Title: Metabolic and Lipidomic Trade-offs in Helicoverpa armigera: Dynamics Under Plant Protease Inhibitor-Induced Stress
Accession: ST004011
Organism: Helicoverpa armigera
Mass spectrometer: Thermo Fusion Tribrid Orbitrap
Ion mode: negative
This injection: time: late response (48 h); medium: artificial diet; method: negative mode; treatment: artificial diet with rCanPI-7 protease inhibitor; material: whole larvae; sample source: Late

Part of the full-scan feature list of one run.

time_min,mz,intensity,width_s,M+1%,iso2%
2.23,1039.603,5.8e4,12,51,-
2.23,900.611,4.7e4,12,-,-
2.23,536.300,4.4e4,39,-,-
2.23,1057.650,4.3e4,11,-,-
2.23,969.598,4.1e4,12,-,-
2.23,500.279,4.0e4,21,-,-
2.23,993.598,4.0e4,14,64,-
2.26,562.323,8.2e4,9,-,-
2.26,694.291,7.6e4,17,37,-
2.26,608.357,4.6e4,16,-,-
2.26,606.342,4.2e4,17,-,-
2.26,594.344,3.9e4,16,-,-
2.26,1073.637,3.4e4,12,61,70
2.26,1045.650,3.1e4,12,-,-
2.26,1065.608,3.1e4,37,-,-
2.26,476.387,3.0e4,19,-,-
2.26,678.311,2.2e4,25,-,-
2.26,505.260,2.1e4,25,-,-
2.26,281.249,1.9e4,32,-,-
2.26,998.560,1.7e4,21,-,-
2.26,270.916,1.7e4,10,-,-
2.29,1074.594,7.5e4,19,-,-
2.29,858.564,7.3e4,16,87,-
2.29,560.385,3.8e4,19,-,-
2.29,802.472,3.1e4,14,-,-
2.29,951.550,2.1e4,16,-,-
2.29,248.903,1.8e4,12,-,-
2.31,564.430,4.3e4,12,-,-
2.31,602.322,3.6e4,12,-,-
2.31,476.021,1.5e4,19,-,-
2.31,505.303,1.2e4,17,-,-
2.34,476.237,7.4e4,14,-,-
2.34,483.273,5.4e4,26,-,-
2.34,816.578,4.0e4,10,-,-
2.34,770.464,3.1e4,12,-,-
2.34,576.205,3.0e4,39,-,-
2.34,564.226,3.0e4,14,-,-
2.34,997.559,2.3e4,21,-,-
2.34,249.154,1.1e4,9,-,-
2.37,479.296,5.2e4,14,-,-
2.37,560.245,4.3e4,41,-,-
2.37,631.349,3.7e4,26,-,-
2.37,1075.597,3.3e4,19,49,-
2.37,474.198,2.7e4,12,-,-
2.37,406.238,1.7e4,9,-,-
2.37,415.226,1.2e4,16,-,-
2.40,476.318,9.2e4,16,-,-
2.40,846.565,5.3e4,14,52,-
2.40,426.270,4.0e4,14,-,-
2.40,475.285,2.5e4,12,-,-
2.43,962.573,4.3e4,14,73,30
2.43,855.552,2.5e4,9,-,-
2.43,547.307,1.7e4,12,-,-
2.43,531.321,1.7e4,11,-,-
2.43,469.251,1.3e4,18,-,-
2.46,567.273,9.4e4,11,42,-
2.46,408.310,6.0e4,12,-,-
2.46,492.309,6.0e4,14,31,-
2.46,1004.619,4.6e4,14,59,-
2.46,485.304,4.0e4,30,-,-
2.46,533.338,3.8e4,14,32,-
2.46,777.578,3.5e4,11,49,-
2.46,930.587,3.4e4,14,46,19
2.46,546.273,2.9e4,37,-,-
2.46,543.329,2.4e4,14,-,-
2.46,701.478,2.3e4,12,-,-
2.46,789.578,2.0e4,9,-,-
2.46,580.336,1.9e4,11,-,-
2.46,733.487,1.6e4,14,-,-
2.46,564.476,1.3e4,9,-,-
2.46,541.315,1.3e4,7,-,-
2.46,621.202,1.0e4,28,-,-
2.49,477.301,9.9e4,19,-,-
2.49,596.336,6.7e4,16,32,-
2.49,783.537,5.3e4,23,49,-
2.49,994.616,4.4e4,27,-,-
2.49,407.318,3.4e4,14,32,-
2.49,552.219,2.9e4,21,37,-
2.49,479.373,2.0e4,14,-,-
2.49,594.229,1.8e4,12,-,-
2.49,537.252,1.3e4,27,-,-
2.49,476.174,1.2e4,14,-,-
2.49,553.219,1.1e4,11,-,-
2.49,345.292,9.8e3,14,-,-
2.49,561.248,9.6e3,23,-,-
2.52,906.563,5.5e4,23,46,-
2.52,521.287,2.9e4,12,-,-
2.52,407.327,1.7e4,14,-,-
2.52,1071.668,1.0e4,11,-,-
2.52,490.216,9.4e3,11,-,-
2.55,623.322,5.3e4,30,-,-
2.55,337.207,1.6e4,21,-,-
2.55,522.309,1.4e4,21,-,-
2.55,983.616,1.4e4,14,64,-
2.55,485.310,1.2e4,32,-,-
2.55,536.220,1.1e4,12,-,-
2.58,616.305,1.2e4,32,-,-
2.61,284.224,3.0e4,16,15,-
2.61,1125.573,1.3e4,27,63,-
2.61,407.263,1.2e4,18,-,-
2.61,917.592,9.8e3,11,-,-
2.64,464.280,9.1e4,25,26,-
2.64,986.579,1.6e4,18,52,-
2.64,1028.625,1.4e4,16,66,-
2.64,649.298,1.2e4,28,-,-
2.64,747.502,9.7e3,18,-,-
2.67,343.286,5.1e4,14,20,-
2.67,504.274,2.5e4,18,-,-
2.67,977.556,2.0e4,25,-,-
2.67,1021.556,1.5e4,16,52,-
2.67,616.293,1.2e4,14,-,-
2.67,710.263,1.1e4,34,-,-
2.67,537.306,1.1e4,18,-,-
2.70,1131.590,6.1e4,20,48,20
2.70,417.287,2.5e4,21,30,-
2.70,816.579,2.2e4,12,45,-
2.70,585.306,1.9e4,26,-,-
2.70,857.574,1.7e4,14,-,-
2.70,548.302,1.1e4,23,-,-
2.70,858.537,1.1e4,18,-,-
2.73,506.291,4.1e4,16,28,-
2.73,1043.537,3.3e4,21,55,-
2.73,485.267,3.0e4,28,-,-
2.73,574.257,1.8e4,34,-,-
2.73,624.325,1.6e4,28,27,-
2.73,974.551,1.5e4,21,-,-
2.73,486.306,1.1e4,11,-,-
2.73,1193.560,1.1e4,20,51,-
2.73,419.303,1.1e4,27,-,-
2.76,581.316,6.9e4,20,36,-
2.76,590.348,6.6e4,21,36,-
2.76,606.238,5.6e4,42,27,-
2.76,611.327,2.2e4,35,-,-
2.76,365.232,1.3e4,20,-,-
2.76,1062.603,1.2e4,27,-,-
2.76,658.328,1.2e4,23,-,-
2.76,381.302,1.0e4,33,-,-
2.79,553.271,4.0e4,19,37,-
2.79,608.329,3.4e4,12,44,-
2.79,604.332,3.3e4,21,35,-
2.79,992.611,3.3e4,12,56,-
2.79,622.343,2.6e4,20,36,-
2.79,628.229,2.2e4,23,28,-
2.79,733.419,1.8e4,16,41,-
2.79,1001.615,1.5e4,9,68,-
2.79,1111.524,1.4e4,16,52,-
2.79,590.317,1.0e4,28,-,-
2.79,816.488,9.6e3,20,69,-
2.82,680.242,9.3e4,14,31,6
2.82,520.305,5.6e4,14,30,-
2.82,551.300,5.5e4,11,24,35
2.82,543.267,4.2e4,18,-,-
2.82,748.230,3.9e4,12,27,-
2.82,674.226,3.7e4,20,30,-
2.82,534.238,3.4e4,21,24,34
2.82,762.278,2.6e4,20,31,-
2.82,742.213,2.1e4,18,28,-
2.82,409.236,2.0e4,33,-,-
2.82,578.319,2.0e4,11,-,-
2.82,690.278,1.9e4,16,31,-
2.82,602.226,1.9e4,14,-,-
2.82,665.294,1.9e4,25,-,-
2.82,1199.577,1.9e4,16,-,-
2.82,404.258,1.6e4,16,-,-
2.82,830.266,1.6e4,18,49,-
2.82,784.269,1.5e4,16,-,-
2.82,577.276,1.5e4,16,-,-
2.82,810.201,1.3e4,12,-,-
2.82,590.260,1.1e4,28,-,-
2.82,898.253,1.1e4,11,-,-
2.82,600.339,1.0e4,9,-,-
2.82,605.355,1.0e4,11,-,-
2.82,852.257,9.9e3,9,-,-
2.85,475.283,9.9e4,19,-,-
2.85,768.295,6.4e4,16,35,9
2.85,296.232,5.3e4,31,-,-
2.85,629.317,4.5e4,12,29,-
2.85,622.291,3.4e4,20,30,-
2.85,836.283,3.2e4,12,31,-
2.85,716.282,2.1e4,20,-,-
2.85,611.255,1.9e4,24,-,-
2.85,816.218,1.7e4,14,-,-
2.85,696.216,1.5e4,20,-,-
2.85,904.270,1.3e4,11,-,-
2.85,434.254,1.2e4,14,-,-
2.85,561.259,1.1e4,14,-,-
2.85,679.243,1.1e4,11,-,-
2.85,758.266,1.1e4,9,-,-
2.85,596.239,1.1e4,16,-,-
2.85,590.273,1.0e4,21,-,-
2.85,574.245,9.4e3,16,-,-
2.85,621.258,9.4e3,9,-,-
2.87,372.276,8.8e4,15,26,-
2.87,424.156,3.2e4,17,17,-
2.87,440.152,2.9e4,15,23,-
2.87,502.296,2.4e4,28,-,-
2.87,395.154,2.4e4,14,-,-
2.87,812.562,2.2e4,9,-,-
2.87,381.232,2.0e4,14,-,-
2.87,362.247,1.9e4,14,-,-
2.87,396.162,1.3e4,16,-,-
2.87,670.213,1.2e4,26,-,-
2.90,578.347,3.5e4,15,31,-
2.93,1127.652,4.4e4,12,49,-
2.93,362.715,1.6e4,33,-,-
2.93,655.314,1.1e4,12,-,-
2.96,1039.600,5.2e4,19,58,-
2.96,1107.587,3.2e4,17,52,-
2.96,541.308,3.1e4,14,-,-
2.96,1195.639,1.8e4,14,63,-
2.96,1017.618,1.7e4,12,71,-
2.96,1175.574,1.4e4,15,-,-
2.96,584.358,1.3e4,14,-,-
2.96,640.347,1.2e4,15,-,-
2.96,490.296,1.1e4,15,-,-
2.96,980.617,1.0e4,14,-,-
2.96,517.305,9.6e3,17,-,-
2.98,1103.651,8.0e4,12,51,19
2.98,902.625,4.4e4,21,48,-
2.98,624.293,3.6e4,19,30,-
2.98,822.237,1.2e4,14,-,-
2.98,592.292,1.1e4,15,-,-
2.98,722.298,1.1e4,15,-,-
3.01,670.290,6.1e4,17,27,-
3.01,738.277,4.2e4,19,27,-
3.01,1171.639,3.8e4,14,60,-
3.01,806.265,2.7e4,19,27,-
3.01,692.280,2.5e4,17,38,-
3.01,592.304,1.6e4,15,-,-
3.01,654.312,1.6e4,17,-,-
3.04,540.356,4.9e4,19,-,-
3.04,598.290,4.2e4,17,31,29
3.04,947.613,3.4e4,17,-,-
3.04,760.268,1.8e4,17,-,-
3.04,874.252,1.7e4,15,-,-
3.04,686.262,1.5e4,17,-,-
3.04,660.291,1.4e4,19,-,-
3.04,668.274,1.2e4,12,-,-
3.07,812.282,4.7e4,19,39,-
3.07,619.423,2.2e4,138,48,-
3.07,880.269,2.2e4,17,34,-
3.07,970.613,1.3e4,19,-,-
3.07,942.240,1.1e4,15,-,-
3.07,728.278,1.0e4,15,-,-
3.10,878.625,7.2e4,9,51,21
3.10,666.278,2.6e4,19,-,-
3.10,734.266,1.8e4,17,-,-
3.10,402.269,1.6e4,16,-,-
3.10,409.227,1.4e4,11,-,-
3.10,503.240,1.1e4,11,-,-
3.10,828.256,1.1e4,17,-,-
3.10,948.256,1.1e4,9,-,-
3.13,587.255,7.1e4,7,36,12
3.13,383.277,4.9e4,12,-,-
3.13,860.579,4.2e4,12,50,-
3.13,946.613,3.7e4,9,-,-
3.13,655.242,3.6e4,7,39,-
3.13,316.948,3.0e4,14,-,-
3.13,378.919,2.8e4,11,-,-
3.13,441.250,2.5e4,7,-,-
3.13,1014.600,2.2e4,7,64,-
3.13,581.238,2.1e4,7,-,-
3.13,528.215,2.1e4,11,-,-
3.13,248.961,2.1e4,17,-,-
3.13,384.935,2.0e4,11,-,-
3.13,545.277,1.9e4,18,-,-
3.13,649.226,1.9e4,7,-,-
3.13,468.270,1.9e4,7,-,-
3.13,882.560,1.8e4,7,-,-
3.13,387.115,1.8e4,33,-,-
3.13,789.574,1.8e4,7,-,-
3.13,452.924,1.8e4,9,-,-
3.13,328.099,1.7e4,9,-,-
3.13,467.253,1.7e4,7,-,-
3.13,723.230,1.7e4,7,-,-
3.13,446.906,1.7e4,11,-,-
3.13,509.238,1.6e4,7,-,-
3.13,310.931,1.6e4,26,-,-
3.13,446.288,1.6e4,11,-,-
3.13,360.715,1.5e4,33,-,-
3.13,394.892,1.3e4,14,-,-
3.13,425.259,1.3e4,11,-,-
3.13,242.944,1.2e4,17,-,-
3.13,535.241,1.2e4,9,-,-
3.13,323.259,1.1e4,14,-,-
3.13,483.217,1.0e4,7,-,-
3.13,888.526,9.7e3,14,-,-
3.13,802.489,9.3e3,14,-,-
3.16,347.172,8.0e4,12,14,-
3.16,623.455,5.3e4,67,44,-
3.16,767.592,4.4e4,11,46,-
3.16,419.269,3.8e4,11,25,-
3.16,513.250,3.4e4,11,30,-
3.16,444.334,2.8e4,12,27,-
3.16,387.231,2.8e4,9,-,-
3.16,890.542,2.3e4,24,51,-
3.16,495.319,2.1e4,14,30,-
3.16,445.260,1.9e4,16,28,-
3.16,255.233,1.8e4,24,-,-
3.16,338.198,1.8e4,40,-,-
3.16,874.548,1.6e4,29,40,-
3.16,301.166,1.5e4,14,-,-
3.16,529.281,1.4e4,18,-,-
3.16,260.874,9.5e3,26,-,-
3.19,770.310,9.2e4,7,31,-
3.19,449.268,5.4e4,11,26,-
3.19,625.471,4.7e4,49,46,-
3.19,383.307,3.8e4,14,-,-
3.19,397.260,3.8e4,12,22,-
3.19,383.304,2.5e4,21,-,-
3.19,538.317,2.5e4,14,-,-
3.19,1065.617,2.4e4,9,-,-
3.19,1197.656,1.5e4,9,-,-
3.19,625.309,1.4e4,21,-,-
3.19,906.538,1.4e4,14,48,-
3.25,696.306,7.8e4,40,35,7
3.25,997.630,6.6e4,14,58,-
3.25,650.309,4.0e4,37,33,-
3.25,1129.669,3.1e4,16,62,23
3.25,1085.682,2.8e4,12,74,-
3.25,619.322,2.8e4,26,-,-
3.25,680.328,2.2e4,33,-,-
3.25,928.643,1.7e4,16,83,-
3.25,618.308,1.1e4,42,-,-
3.28,567.381,3.7e4,14,-,-
3.28,583.338,3.2e4,40,40,-
3.28,618.321,2.3e4,48,-,-
3.28,714.279,1.9e4,11,-,-
3.28,1077.670,1.6e4,16,-,-
3.28,539.321,1.6e4,11,-,-
3.28,339.255,1.4e4,18,-,-
3.28,507.316,1.3e4,11,-,-
3.28,1080.669,1.1e4,14,-,-
3.28,920.591,1.0e4,14,-,-
3.31,281.249,9.8e4,28,-,-
3.31,478.267,6.3e4,16,-,-
3.31,931.583,2.8e4,14,31,-
3.31,380.282,2.2e4,14,-,-
3.31,955.583,1.7e4,16,54,-
3.31,615.355,1.6e4,17,-,-
3.31,596.360,1.5e4,17,-,-
3.31,608.360,1.2e4,16,-,-
3.34,567.373,6.5e4,19,-,-
3.34,566.395,5.8e4,17,26,-
3.34,604.338,2.3e4,19,-,-
3.34,601.340,2.1e4,16,-,-
3.34,886.597,1.9e4,14,34,-
3.34,610.374,1.3e4,24,-,-
3.34,562.383,1.3e4,16,-,-
3.34,651.341,1.3e4,12,-,-
3.34,620.325,1.1e4,23,-,-
3.34,633.366,1.1e4,19,-,-
3.34,475.215,9.7e3,14,-,-
3.37,478.323,8.0e4,12,14,-
3.37,566.309,6.2e4,19,-,-
3.37,479.316,5.4e4,21,-,-
3.37,566.409,2.6e4,12,-,-
3.37,508.333,1.5e4,17,-,-
3.37,566.414,1.3e4,33,-,-
3.37,772.481,1.2e4,10,-,-
3.37,481.408,1.2e4,12,-,-
3.37,999.707,1.1e4,9,-,-
3.37,638.369,9.5e3,14,-,-
3.39,566.386,8.0e4,28,19,-
3.39,562.368,3.1e4,16,-,-
3.39,475.205,2.8e4,14,-,-
3.39,570.375,2.8e4,16,26,-
3.39,481.419,2.6e4,14,25,-
3.39,566.435,1.5e4,9,-,-
3.42,590.323,8.3e4,17,32,-
3.42,478.328,4.3e4,16,25,-
3.42,574.326,1.6e4,17,-,-
3.42,679.407,9.7e3,17,-,-
3.45,979.580,8.5e4,32,54,19
3.45,479.269,2.3e4,14,-,-
3.45,1129.603,1.5e4,32,73,-
3.45,578.219,1.3e4,39,44,-
3.48,608.254,4.8e4,42,29,-
3.48,566.399,3.2e4,12,-,-
3.48,282.252,2.3e4,28,-,-
3.48,428.285,1.4e4,16,-,-
3.48,1137.627,1.4e4,35,-,-
3.48,576.272,1.3e4,46,-,-
3.48,624.225,1.0e4,17,-,-
3.51,325.276,7.9e4,18,24,-
3.51,409.291,3.5e4,7,-,-
3.51,562.259,2.2e4,34,-,-
3.54,470.351,6.2e4,16,24,-
3.54,409.321,3.8e4,16,28,-
3.54,978.580,2.0e4,20,-,-
3.54,1048.571,1.4e4,33,-,-
3.57,299.260,7.4e4,35,20,-
3.57,566.375,7.1e4,21,-,-
3.57,445.285,5.4e4,14,25,28
3.57,545.283,5.4e4,32,-,-
3.57,819.624,4.6e4,12,44,14
3.57,910.593,4.4e4,18,58,17
3.57,521.335,2.9e4,16,46,-
3.57,472.305,1.9e4,18,-,-
3.57,1066.633,1.9e4,20,-,-
